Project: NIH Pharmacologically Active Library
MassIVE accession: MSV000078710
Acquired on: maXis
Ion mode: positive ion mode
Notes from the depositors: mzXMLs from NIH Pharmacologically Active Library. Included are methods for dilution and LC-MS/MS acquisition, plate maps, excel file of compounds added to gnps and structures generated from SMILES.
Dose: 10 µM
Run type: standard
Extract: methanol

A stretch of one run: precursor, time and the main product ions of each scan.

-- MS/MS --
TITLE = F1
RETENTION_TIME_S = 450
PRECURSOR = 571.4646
Peak m/z     Rel. Int.
=========================
129.074      42
133.031      67
143.016      100
145.016      46
234.996      41
328.320      55
342.329      41
569.304      69
569.372      41
569.473      62

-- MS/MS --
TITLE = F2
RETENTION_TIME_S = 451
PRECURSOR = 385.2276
Peak m/z     Rel. Int.
=========================
107.082      88
173.138      81
195.115      83
198.129      79
254.107      69
274.149      100
286.205      83
344.140      90
359.264      69
383.280      76

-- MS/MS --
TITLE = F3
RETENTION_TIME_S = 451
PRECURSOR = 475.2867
Peak m/z     Rel. Int.
=========================
153.069      9
251.047      100
252.050      13
253.052      7
307.107      66
308.111      7
363.169      40
364.182      13
473.339      9
473.369      7

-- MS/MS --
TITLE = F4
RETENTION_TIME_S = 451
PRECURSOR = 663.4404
Peak m/z     Rel. Int.
=========================
289.097      31
345.159      21
439.202      31
440.216      17
495.265      34
496.261      22
551.325      100
552.333      34
607.386      52
608.397      27

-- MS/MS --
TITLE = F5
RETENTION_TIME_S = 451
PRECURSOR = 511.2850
Peak m/z     Rel. Int.
=========================
97.100       7
105.000      30
115.021      26
133.032      22
143.016      100
161.030      12
175.092      7
229.154      7
275.117      17
511.289      33

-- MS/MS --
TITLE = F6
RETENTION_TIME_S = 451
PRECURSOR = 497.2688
Peak m/z     Rel. Int.
=========================
105.069      21
135.119      23
147.111      16
355.250      16
385.151      18
385.232      21
441.215      39
442.219      21
463.781      17
497.275      100

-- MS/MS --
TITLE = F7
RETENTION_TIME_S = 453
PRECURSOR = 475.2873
Peak m/z     Rel. Int.
=========================
147.115      5
153.066      4
251.046      100
252.048      19
307.108      55
308.113      13
363.171      41
364.174      13
419.227      4
473.359      5

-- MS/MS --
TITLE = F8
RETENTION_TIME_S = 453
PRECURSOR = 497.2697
Peak m/z     Rel. Int.
=========================
107.055      11
355.291      11
387.261      11
441.214      37
442.193      22
442.222      13
456.319      11
495.218      11
495.349      11
497.275      100

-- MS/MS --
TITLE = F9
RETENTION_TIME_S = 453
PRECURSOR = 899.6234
Peak m/z     Rel. Int.
=========================
385.233      4
537.392      100
538.397      25
539.395      14
540.395      4

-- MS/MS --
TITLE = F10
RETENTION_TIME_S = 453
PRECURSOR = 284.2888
Peak m/z     Rel. Int.
=========================
105.071      12
114.089      12
144.131      12
167.081      12
181.057      12
185.109      12
242.252      13
259.763      12
268.172      12
284.293      100

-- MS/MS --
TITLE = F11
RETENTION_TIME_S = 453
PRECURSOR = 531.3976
Peak m/z     Rel. Int.
=========================
105.000      97
115.023      51
143.016      100
161.026      30
191.173      29
251.045      86
307.103      55
363.166      59
381.175      33
529.362      41

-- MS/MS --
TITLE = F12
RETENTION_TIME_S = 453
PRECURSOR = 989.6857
Peak m/z     Rel. Int.
=========================
143.016      45
251.044      14
307.110      36
329.214      20
363.171      100
364.173      13
419.232      33
420.231      19
475.298      22
537.394      26

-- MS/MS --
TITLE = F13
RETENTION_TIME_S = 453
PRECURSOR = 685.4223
Peak m/z     Rel. Int.
=========================
187.147      11
192.179      12
210.082      12
235.045      12
280.136      12
380.336      12
415.160      12
629.360      11
683.419      20
685.431      100

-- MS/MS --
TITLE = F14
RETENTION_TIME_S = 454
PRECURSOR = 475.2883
Peak m/z     Rel. Int.
=========================
175.017      4
233.040      4
251.045      100
252.049      15
307.109      60
308.114      12
363.172      35
364.174      10
401.223      5
402.229      4

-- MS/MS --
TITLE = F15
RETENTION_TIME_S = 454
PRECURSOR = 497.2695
Peak m/z     Rel. Int.
=========================
105.065      17
121.099      27
310.152      16
385.149      21
386.149      21
386.237      17
425.160      17
441.212      100
442.216      26
495.373      25

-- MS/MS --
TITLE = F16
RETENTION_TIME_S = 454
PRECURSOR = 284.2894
Peak m/z     Rel. Int.
=========================
70.927       40
102.087      100
130.114      43
158.151      44
161.973      39
184.113      40
200.247      38
208.815      39
212.147      46
241.175      45

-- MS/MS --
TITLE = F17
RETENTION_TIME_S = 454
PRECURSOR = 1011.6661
Peak m/z     Rel. Int.
=========================
143.016      4
495.266      6
497.279      17
498.286      4
519.257      3
537.392      100
538.396      38
539.391      12
540.392      3

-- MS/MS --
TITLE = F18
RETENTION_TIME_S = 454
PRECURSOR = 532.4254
Peak m/z     Rel. Int.
=========================
105.000      68
115.024      24
143.016      100
211.053      25
251.046      48
307.108      92
363.170      52
364.185      33
492.370      29
530.362      27

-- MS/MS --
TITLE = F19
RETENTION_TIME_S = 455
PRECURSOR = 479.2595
Peak m/z     Rel. Int.
=========================
207.136      3
247.297      3
251.047      10
252.049      14
253.051      4
307.105      5
308.108      4
364.168      4
469.128      3
479.266      100

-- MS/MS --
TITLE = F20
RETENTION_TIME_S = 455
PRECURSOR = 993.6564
Peak m/z     Rel. Int.
=========================
143.016      16
251.043      7
307.105      9
363.171      24
364.173      8
479.266      59
480.272      18
537.393      100
538.396      35
539.398      9

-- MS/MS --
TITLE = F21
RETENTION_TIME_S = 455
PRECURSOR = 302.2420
Peak m/z     Rel. Int.
=========================
174.091      7
212.232      6
230.151      15
245.175      5
256.163      5
272.201      15
273.206      5
286.215      68
287.221      29
302.247      100

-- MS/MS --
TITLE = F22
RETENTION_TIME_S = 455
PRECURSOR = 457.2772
Peak m/z     Rel. Int.
=========================
95.090       16
105.073      19
209.921      17
233.160      17
251.143      16
289.100      82
291.119      16
345.156      58
401.224      100
402.224      32

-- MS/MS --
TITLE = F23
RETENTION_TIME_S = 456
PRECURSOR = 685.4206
Peak m/z     Rel. Int.
=========================
164.075      63
171.114      74
277.166      62
519.264      100
520.257      77
521.228      65
537.378      98
537.408      63
554.520      74
683.118      69

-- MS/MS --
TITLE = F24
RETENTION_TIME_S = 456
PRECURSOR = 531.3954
Peak m/z     Rel. Int.
=========================
62.026       28
104.999      29
133.031      28
143.016      100
147.118      29
170.984      28
251.045      94
307.099      36
363.177      31
529.369      47

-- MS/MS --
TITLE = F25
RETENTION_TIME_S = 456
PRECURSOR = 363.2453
Peak m/z     Rel. Int.
=========================
91.049       17
121.028      17
149.020      100
155.079      17
160.924      14
211.791      14
226.039      18
280.073      15
317.338      14
329.103      15

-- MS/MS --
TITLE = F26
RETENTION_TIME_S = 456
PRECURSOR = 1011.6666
Peak m/z     Rel. Int.
=========================
497.278      12
499.374      5
501.216      4
519.259      4
520.267      4
537.393      100
537.476      5
538.393      42
539.388      13
540.389      8

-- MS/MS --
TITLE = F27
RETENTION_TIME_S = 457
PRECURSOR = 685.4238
Peak m/z     Rel. Int.
=========================
189.058      13
228.148      11
441.187      11
538.396      16
539.359      11
574.299      13
623.296      11
682.420      10
683.431      11
685.433      100

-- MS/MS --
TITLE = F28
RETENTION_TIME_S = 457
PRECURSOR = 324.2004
Peak m/z     Rel. Int.
=========================
105.069      31
162.934      35
180.946      30
185.110      29
191.865      30
208.108      31
209.088      30
212.081      100
222.986      29
238.109      66

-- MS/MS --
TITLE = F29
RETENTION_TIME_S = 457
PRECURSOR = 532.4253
Peak m/z     Rel. Int.
=========================
86.052       23
105.002      30
115.023      34
143.017      100
145.012      34
161.026      25
216.196      25
307.111      59
363.171      28
364.176      39

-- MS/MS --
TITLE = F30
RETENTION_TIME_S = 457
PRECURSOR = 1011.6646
Peak m/z     Rel. Int.
=========================
441.218      8
495.253      4
495.281      5
497.267      11
498.285      7
499.355      5
519.269      5
537.393      100
538.392      39
539.397      10

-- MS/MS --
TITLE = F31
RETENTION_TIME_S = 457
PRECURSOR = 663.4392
Peak m/z     Rel. Int.
=========================
327.077      31
345.169      41
383.143      38
401.231      28
495.269      76
496.264      51
551.329      100
607.395      47
608.385      30
661.429      28

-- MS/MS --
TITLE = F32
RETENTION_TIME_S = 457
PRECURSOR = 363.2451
Peak m/z     Rel. Int.
=========================
87.078       6
103.861      7
121.028      16
145.093      6
149.023      100
150.037      9
174.127      8
178.160      7
202.162      6
215.115      8

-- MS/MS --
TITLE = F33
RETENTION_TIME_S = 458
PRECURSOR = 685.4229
Peak m/z     Rel. Int.
=========================
209.103      47
213.149      47
235.127      47
274.146      47
284.269      50
394.743      48
592.378      49
654.093      66
683.411      100
683.753      59

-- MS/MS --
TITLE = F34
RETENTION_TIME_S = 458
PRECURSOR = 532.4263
Peak m/z     Rel. Int.
=========================
115.020      38
133.033      53
143.016      100
144.021      28
161.132      33
251.041      58
266.807      24
307.113      50
363.169      29
529.424      29

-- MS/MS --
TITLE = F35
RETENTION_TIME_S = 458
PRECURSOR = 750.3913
Peak m/z     Rel. Int.
=========================
385.229      10
654.342      9
693.344      28
694.355      24
695.352      15
696.366      15
709.376      100
710.382      31
711.379      45
712.386      36

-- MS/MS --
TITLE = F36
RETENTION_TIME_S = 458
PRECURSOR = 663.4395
Peak m/z     Rel. Int.
=========================
345.160      67
439.194      69
495.263      71
496.270      55
551.329      100
552.335      58
607.382      41
607.393      56
661.467      36
663.445      44

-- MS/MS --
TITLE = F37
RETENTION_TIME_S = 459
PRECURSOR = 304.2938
Peak m/z     Rel. Int.
=========================
91.053       79
119.956      53
134.941      39
156.981      56
212.238      100
216.129      42
231.125      49
236.166      62
302.243      45
304.294      74

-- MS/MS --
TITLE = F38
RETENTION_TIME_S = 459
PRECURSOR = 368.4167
Peak m/z     Rel. Int.
=========================
187.139      92
198.118      73
211.898      78
245.207      84
252.118      73
281.050      82
311.251      76
326.149      75
348.325      80
366.216      100

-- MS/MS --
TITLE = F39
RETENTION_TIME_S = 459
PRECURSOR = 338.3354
Peak m/z     Rel. Int.
=========================
68.006       84
100.080      91
105.069      84
109.085      84
109.100      83
121.107      84
145.083      84
184.123      95
209.169      86
235.161      100

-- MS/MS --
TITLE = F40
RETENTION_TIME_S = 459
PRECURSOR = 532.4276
Peak m/z     Rel. Int.
=========================
90.997       24
115.021      32
128.981      30
143.015      42
155.819      27
172.084      24
307.101      40
529.395      35
529.405      64
530.408      100

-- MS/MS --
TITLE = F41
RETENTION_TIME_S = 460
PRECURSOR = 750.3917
Peak m/z     Rel. Int.
=========================
387.202      13
490.177      9
693.339      17
694.346      14
695.356      10
709.376      100
710.377      63
711.377      45
712.379      30
713.384      8

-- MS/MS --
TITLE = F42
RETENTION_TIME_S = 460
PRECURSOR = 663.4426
Peak m/z     Rel. Int.
=========================
345.158      32
439.201      45
495.257      100
497.277      32
551.323      85
552.337      86
607.390      41
623.439      31
661.482      44
663.438      46

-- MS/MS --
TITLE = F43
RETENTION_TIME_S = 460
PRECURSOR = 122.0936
Peak m/z     Rel. Int.
=========================
93.054       60
106.062      100
107.069      51
122.094      75

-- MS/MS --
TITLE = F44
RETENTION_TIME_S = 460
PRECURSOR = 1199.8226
Peak m/z     Rel. Int.
=========================
369.124      4
537.392      100
538.394      38
539.390      10
539.397      10
540.401      4
685.429      26
686.442      8
687.432      6
692.419      4

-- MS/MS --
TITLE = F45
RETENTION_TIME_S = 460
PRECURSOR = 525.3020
Peak m/z     Rel. Int.
=========================
95.083       25
175.912      24
229.160      47
237.130      34
275.115      100
276.123      31
474.294      31
481.292      42
523.299      36
523.593      32

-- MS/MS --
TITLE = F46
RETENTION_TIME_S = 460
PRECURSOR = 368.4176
Peak m/z     Rel. Int.
=========================
107.092      87
131.087      94
150.076      83
203.182      85
294.006      94
297.150      100
312.234      83
315.309      80
341.306      81
344.136      96

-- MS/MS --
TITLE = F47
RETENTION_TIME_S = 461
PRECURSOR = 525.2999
Peak m/z     Rel. Int.
=========================
122.099      39
155.099      36
163.143      57
229.147      73
275.115      100
276.117      56
450.377      41
499.048      41
523.361      41
523.397      47

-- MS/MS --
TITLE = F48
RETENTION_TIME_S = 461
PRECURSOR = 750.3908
Peak m/z     Rel. Int.
=========================
117.098      10
537.403      8
653.321      8
693.348      13
695.348      8
709.377      100
710.380      32
711.374      46
712.378      25
713.390      11

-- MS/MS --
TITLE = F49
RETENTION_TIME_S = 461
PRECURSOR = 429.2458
Peak m/z     Rel. Int.
=========================
147.119      31
197.122      29
198.104      35
233.154      28
237.071      24
256.151      25
274.113      24
277.116      26
293.129      100
327.188      27

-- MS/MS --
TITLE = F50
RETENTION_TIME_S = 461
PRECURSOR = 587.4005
Peak m/z     Rel. Int.
=========================
159.103      51
166.167      55
173.096      52
219.172      63
219.203      60
220.183      63
519.258      100
520.260      72
571.159      62
580.794      64

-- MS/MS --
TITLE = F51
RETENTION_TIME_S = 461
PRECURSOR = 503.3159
Peak m/z     Rel. Int.
=========================
99.036       53
134.115      51
147.114      55
151.117      63
162.935      55
376.005      52
501.335      67
501.371      84
501.380      70
501.401      100

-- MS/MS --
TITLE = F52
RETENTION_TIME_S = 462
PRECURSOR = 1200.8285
Peak m/z     Rel. Int.
=========================
268.063      4
280.213      4
434.091      4
537.394      100
538.393      28
539.402      10
540.407      4
685.427      28
686.434      20
687.436      4

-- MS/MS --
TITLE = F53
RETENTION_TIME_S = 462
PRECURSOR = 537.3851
Peak m/z     Rel. Int.
=========================
95.090       39
135.117      37
211.015      36
307.112      61
363.828      37
370.199      36
409.159      36
496.362      36
497.276      100
498.274      73

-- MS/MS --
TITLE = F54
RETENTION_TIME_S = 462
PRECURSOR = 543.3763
Peak m/z     Rel. Int.
=========================
110.104      76
115.048      79
185.153      91
226.953      74
376.213      79
438.311      76
491.950      91
541.405      79
541.435      100
541.541      88

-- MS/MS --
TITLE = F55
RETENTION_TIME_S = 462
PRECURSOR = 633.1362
Peak m/z     Rel. Int.
=========================
172.999      40
201.161      34
223.048      35
228.151      39
308.143      37
348.221      37
357.067      46
545.487      35
631.420      100
631.500      43

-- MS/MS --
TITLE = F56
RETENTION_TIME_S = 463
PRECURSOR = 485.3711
Peak m/z     Rel. Int.
=========================
123.113      39
137.126      40
152.060      39
166.046      40
313.097      39
335.266      37
365.158      40
482.461      37
483.362      53
485.374      100

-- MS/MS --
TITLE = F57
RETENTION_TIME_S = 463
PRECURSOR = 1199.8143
Peak m/z     Rel. Int.
=========================
362.914      5
522.428      6
537.392      100
538.392      54
539.394      13
557.279      5
685.432      29
686.434      24
687.434      15
743.188      5

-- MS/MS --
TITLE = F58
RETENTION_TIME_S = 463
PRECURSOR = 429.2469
Peak m/z     Rel. Int.
=========================
111.080      70
119.077      86
141.053      89
158.963      78
164.144      86
273.140      89
363.225      72
412.205      100
414.242      81
427.284      86

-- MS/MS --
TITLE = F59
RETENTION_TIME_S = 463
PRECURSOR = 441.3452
Peak m/z     Rel. Int.
=========================
149.124      63
165.094      73
185.116      77
220.124      68
278.077      62
317.313      62
394.197      63
399.253      100
400.287      60
438.786      62

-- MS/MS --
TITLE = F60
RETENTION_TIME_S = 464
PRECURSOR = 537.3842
Peak m/z     Rel. Int.
=========================
131.083      34
195.032      34
200.112      34
239.189      32
251.061      39
321.821      34
369.208      49
496.402      41
497.276      100
535.399      43

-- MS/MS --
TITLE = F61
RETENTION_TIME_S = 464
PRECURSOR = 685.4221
Peak m/z     Rel. Int.
=========================
166.126      59
305.240      62
363.900      54
377.052      64
460.516      51
502.322      54
520.088      51
537.374      58
679.601      61
683.423      100

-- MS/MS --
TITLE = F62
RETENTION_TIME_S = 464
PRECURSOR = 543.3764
Peak m/z     Rel. Int.
=========================
131.085      39
177.171      44
184.880      37
209.077      43
255.235      38
365.173      36
539.993      36
541.435      48
541.554      34
543.383      100

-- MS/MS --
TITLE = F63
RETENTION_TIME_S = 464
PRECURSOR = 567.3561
Peak m/z     Rel. Int.
=========================
142.075      44
157.099      35
219.174      43
251.141      48
308.198      37
363.268      100
364.274      53
541.689      34
549.347      39
564.376      71

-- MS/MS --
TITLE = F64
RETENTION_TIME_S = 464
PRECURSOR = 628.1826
Peak m/z     Rel. Int.
=========================
207.034      35
223.062      44
225.042      57
266.999      57
281.054      55
284.048      29
285.010      68
299.066      100
355.069      60
356.069      43

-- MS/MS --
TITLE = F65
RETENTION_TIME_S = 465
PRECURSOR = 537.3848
Peak m/z     Rel. Int.
=========================
88.915       5
185.140      5
249.219      5
287.112      6
417.036      5
441.227      6
497.283      6
535.382      6
535.465      7
537.392      100

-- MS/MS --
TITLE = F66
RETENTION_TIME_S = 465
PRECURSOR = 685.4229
Peak m/z     Rel. Int.
=========================
186.062      57
200.141      62
222.059      62
398.668      61
429.101      91
452.356      56
522.342      59
629.133      57
634.897      56
683.431      100

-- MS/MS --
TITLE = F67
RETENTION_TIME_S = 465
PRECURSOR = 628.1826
Peak m/z     Rel. Int.
=========================
207.033      52
208.034      40
223.061      100
225.040      82
267.000      44
281.050      47
282.057      40
285.010      60
299.058      80
355.068      79

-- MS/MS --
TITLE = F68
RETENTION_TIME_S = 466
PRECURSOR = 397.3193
Peak m/z     Rel. Int.
=========================
134.094      77
141.091      57
171.098      69
174.137      59
177.160      62
185.118      78
238.143      57
282.825      69
374.432      54
394.336      100

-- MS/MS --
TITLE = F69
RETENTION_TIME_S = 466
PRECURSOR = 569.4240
Peak m/z     Rel. Int.
=========================
90.967       49
101.052      47
123.118      50
157.099      45
193.105      48
231.174      57
417.203      55
530.335      72
531.317      47
567.372      100

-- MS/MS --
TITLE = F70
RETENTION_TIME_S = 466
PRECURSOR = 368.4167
Peak m/z     Rel. Int.
=========================
125.060      89
166.162      94
184.888      89
185.113      93
185.202      85
229.096      78
232.201      96
253.774      94
285.011      100
337.120      85

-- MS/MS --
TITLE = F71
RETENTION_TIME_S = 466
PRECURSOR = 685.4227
Peak m/z     Rel. Int.
=========================
166.085      2
359.185      2
367.119      2
379.409      2
410.223      2
498.284      2
553.338      2
631.354      3
683.427      3
685.433      100

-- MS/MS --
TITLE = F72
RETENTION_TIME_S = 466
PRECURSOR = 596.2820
Peak m/z     Rel. Int.
=========================
213.134      2
277.186      3
309.133      3
365.744      3
390.196      3
441.198      3
497.275      7
498.288      3
544.800      3
596.290      100

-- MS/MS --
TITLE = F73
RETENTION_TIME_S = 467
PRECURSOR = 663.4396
Peak m/z     Rel. Int.
=========================
327.074      21
328.085      16
383.142      60
439.202      90
495.266      100
496.266      30
497.265      27
551.325      62
552.325      18
607.393      25

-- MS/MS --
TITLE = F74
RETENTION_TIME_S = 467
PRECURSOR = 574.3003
Peak m/z     Rel. Int.
=========================
116.016      100
147.117      27
161.130      25
168.937      25
235.050      27
242.989      33
305.071      31
389.140      32
431.141      38
537.310      40

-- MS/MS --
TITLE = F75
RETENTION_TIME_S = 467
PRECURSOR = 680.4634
Peak m/z     Rel. Int.
=========================
383.138      55
439.204      100
495.266      75
496.270      69
497.277      40
511.253      29
551.331      81
596.292      36
607.389      85
680.460      36

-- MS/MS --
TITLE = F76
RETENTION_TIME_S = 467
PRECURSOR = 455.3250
Peak m/z     Rel. Int.
=========================
123.113      80
175.142      82
182.894      82
196.918      77
235.173      100
254.116      79
271.171      86
311.181      75
349.980      75
376.291      86

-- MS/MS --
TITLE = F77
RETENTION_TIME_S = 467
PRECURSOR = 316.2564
Peak m/z     Rel. Int.
=========================
122.972      34
157.069      28
230.149      35
232.119      30
245.171      35
258.185      34
286.214      45
300.233      100
301.238      63
302.243      30

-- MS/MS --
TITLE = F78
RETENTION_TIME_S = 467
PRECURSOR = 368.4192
Peak m/z     Rel. Int.
=========================
130.041      10
175.121      17
184.888      10
185.121      13
212.107      10
212.150      11
249.090      11
285.304      13
352.199      12
368.419      100

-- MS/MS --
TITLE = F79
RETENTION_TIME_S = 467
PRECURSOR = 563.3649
Peak m/z     Rel. Int.
=========================
163.149      29
184.888      32
305.244      27
313.298      31
316.147      34
403.251      30
432.169      27
524.368      30
561.400      74
563.367      100

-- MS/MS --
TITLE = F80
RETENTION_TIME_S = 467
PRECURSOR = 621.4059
Peak m/z     Rel. Int.
=========================
203.116      59
242.946      85
409.152      59
448.297      55
537.375      60
538.335      57
577.340      55
577.431      57
579.316      100
619.430      54

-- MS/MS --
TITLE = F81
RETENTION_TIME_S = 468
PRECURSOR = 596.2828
Peak m/z     Rel. Int.
=========================
176.160      94
232.089      79
246.859      76
253.063      77
441.220      77
497.270      99
537.321      100
576.524      82
592.858      76
593.857      82

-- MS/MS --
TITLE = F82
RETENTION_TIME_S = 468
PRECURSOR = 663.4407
Peak m/z     Rel. Int.
=========================
327.081      31
383.138      76
384.142      16
439.205      65
495.265      100
496.269      37
551.326      63
552.326      31
607.391      20
608.396      17

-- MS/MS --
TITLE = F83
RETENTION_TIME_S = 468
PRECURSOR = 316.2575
Peak m/z     Rel. Int.
=========================
98.996       37
107.045      30
154.016      28
197.080      33
230.153      44
231.158      38
260.053      46
286.223      31
300.232      100
301.234      37

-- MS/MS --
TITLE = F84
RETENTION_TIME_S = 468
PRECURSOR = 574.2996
Peak m/z     Rel. Int.
=========================
116.014      23
147.122      29
203.102      17
235.079      17
347.139      23
361.132      23
445.200      35
485.557      18
530.347      18
537.311      100

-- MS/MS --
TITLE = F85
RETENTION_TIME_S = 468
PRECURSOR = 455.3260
Peak m/z     Rel. Int.
=========================
147.114      100
151.153      93
163.115      48
179.843      47
208.024      80
229.919      47
281.234      59
284.854      56
359.016      67
440.422      52

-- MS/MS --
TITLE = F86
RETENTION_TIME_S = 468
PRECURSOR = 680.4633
Peak m/z     Rel. Int.
=========================
383.140      88
439.193      77
495.268      97
496.262      48
551.320      94
552.343      63
561.375      38
607.384      100
677.473      41
680.469      55

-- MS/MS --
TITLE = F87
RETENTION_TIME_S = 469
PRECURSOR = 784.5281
Peak m/z     Rel. Int.
=========================
74.066       15
106.067      25
121.088      15
122.095      100
124.091      14
125.073      14
127.062      16
222.140      14
244.161      14
561.398      15

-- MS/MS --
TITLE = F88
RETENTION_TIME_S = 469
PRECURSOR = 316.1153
Peak m/z     Rel. Int.
=========================
105.042      39
107.049      59
121.100      34
123.080      42
141.021      40
154.016      87
197.084      46
260.059      100
262.054      59
316.115      44

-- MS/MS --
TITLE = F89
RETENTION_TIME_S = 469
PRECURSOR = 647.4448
Peak m/z     Rel. Int.
=========================
73.888       42
132.097      42
147.114      41
185.108      52
235.058      43
441.298      47
575.287      50
644.422      66
645.477      80
647.445      100

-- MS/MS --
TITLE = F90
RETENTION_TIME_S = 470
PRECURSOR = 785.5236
Peak m/z     Rel. Int.
=========================
45.017       26
121.090      26
122.097      100
123.092      76
124.088      33
455.524      25
495.268      26
504.752      26
607.418      24
757.233      35

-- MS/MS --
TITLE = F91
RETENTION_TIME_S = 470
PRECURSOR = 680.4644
Peak m/z     Rel. Int.
=========================
103.057      41
383.136      59
384.138      43
439.204      53
495.264      57
551.339      84
552.329      56
553.320      47
607.395      100
663.461      67

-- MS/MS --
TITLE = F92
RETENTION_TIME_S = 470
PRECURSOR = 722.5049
Peak m/z     Rel. Int.
=========================
370.924      23
384.138      21
472.913      23
495.260      33
552.350      26
569.349      23
607.381      23
619.402      23
685.435      100
686.433      50

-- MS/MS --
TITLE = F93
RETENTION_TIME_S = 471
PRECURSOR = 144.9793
Peak m/z     Rel. Int.
=========================
93.918       38
103.955      67
105.953      46
121.966      68
130.068      29
130.951      38
131.055      48
131.960      100
132.071      57
133.956      98

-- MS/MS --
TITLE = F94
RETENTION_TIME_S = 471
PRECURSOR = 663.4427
Peak m/z     Rel. Int.
=========================
327.073      19
383.140      44
384.144      20
439.202      51
440.203      23
495.264      100
496.271      45
497.274      20
551.329      54
552.335      26

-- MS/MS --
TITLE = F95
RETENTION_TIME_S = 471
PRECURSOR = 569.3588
Peak m/z     Rel. Int.
=========================
107.086      67
126.075      70
181.060      78
207.064      98
269.215      65
275.112      100
300.202      72
354.882      65
447.366      63
567.399      70

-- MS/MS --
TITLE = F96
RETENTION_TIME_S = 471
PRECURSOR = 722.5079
Peak m/z     Rel. Int.
=========================
383.148      9
439.208      13
440.197      9
495.258      24
496.275      8
551.328      20
552.324      11
607.388      12
685.432      100
686.428      25

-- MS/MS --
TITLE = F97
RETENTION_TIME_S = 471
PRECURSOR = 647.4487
Peak m/z     Rel. Int.
=========================
123.116      57
135.101      46
185.102      47
299.251      63
326.213      49
348.184      52
369.385      46
441.224      50
643.932      67
647.449      100

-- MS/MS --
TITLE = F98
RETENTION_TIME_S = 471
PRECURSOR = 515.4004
Peak m/z     Rel. Int.
=========================
75.882       69
95.089       67
137.133      59
171.117      61
320.776      64
398.266      59
512.526      63
512.815      60
513.399      71
513.500      100

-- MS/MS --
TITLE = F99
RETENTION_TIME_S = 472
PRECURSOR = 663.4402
Peak m/z     Rel. Int.
=========================
327.078      27
383.139      47
384.143      13
439.201      57
440.204      21
495.264      100
496.269      47
551.330      50
552.328      17
607.387      16

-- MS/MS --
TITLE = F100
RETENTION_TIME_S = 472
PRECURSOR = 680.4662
Peak m/z     Rel. Int.
=========================
327.074      17
383.137      44
439.201      74
440.206      26
495.263      100
496.268      38
551.325      88
552.330      33
607.387      57
608.396      19
